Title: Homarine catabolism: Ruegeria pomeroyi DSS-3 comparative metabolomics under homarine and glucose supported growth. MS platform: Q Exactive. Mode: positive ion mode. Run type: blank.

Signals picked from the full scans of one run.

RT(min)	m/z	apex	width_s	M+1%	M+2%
5.69	278.2025	1.9e4	18	-	-
5.71	127.0729	7.3e4	80	-	-
5.71	217.1049	4.0e4	15	-	-
5.71	154.0864	2.9e4	23	-	-
5.71	304.2845	2.8e4	16	-	-
5.71	278.2114	2.7e4	14	-	-
5.71	258.2792	2.0e4	85	-	-
5.72	123.0918	1.6e5	222	-	-
5.72	148.0969	5.1e4	14	-	-
5.72	173.1302	3.7e4	17	-	-
5.72	179.1625	3.4e4	16	-	-
5.72	144.9276	2.5e4	43	-	-
5.72	124.0759	2.1e4	51	-	-
5.74	339.3452	1.1e5	335	-	-
5.74	140.0820	9.4e4	7	-	-
5.74	212.0754	5.6e4	26	-	-
5.74	69.0455	4.2e4	23	-	-
5.74	228.0689	4.1e4	32	-	-
5.74	127.1249	4.0e4	12	-	-
5.74	493.3272	2.8e4	25	-	-
5.75	128.1311	1.6e5	27	-	-
5.75	145.9854	3.7e4	13	-	-
5.75	277.0949	2.8e4	18	-	-
5.77	250.9879	6.8e4	233	-	-
5.77	229.1993	3.9e4	7	-	-
5.77	371.3267	2.6e4	14	-	-
5.77	72.0452	2.3e4	6	-	-
5.80	277.1992	1.7e5	369	-	-
5.80	60.0582	1.0e5	70	-	-
5.80	98.9846	3.3e4	185	-	-
5.82	536.1655	6.1e4	136	-	-
5.82	157.1700	5.7e4	57	-	-
5.82	336.3260	5.3e4	27	-	-
5.82	278.9031	3.3e4	49	-	-
5.83	190.0499	5.0e4	173	-	-
5.83	90.0555	4.2e4	28	-	-
5.85	141.5101	4.3e4	11	-	-
5.85	400.2442	4.1e4	11	-	-
5.85	680.4796	3.6e4	19	-	-
5.89	271.1125	1.7e5	25	-	-
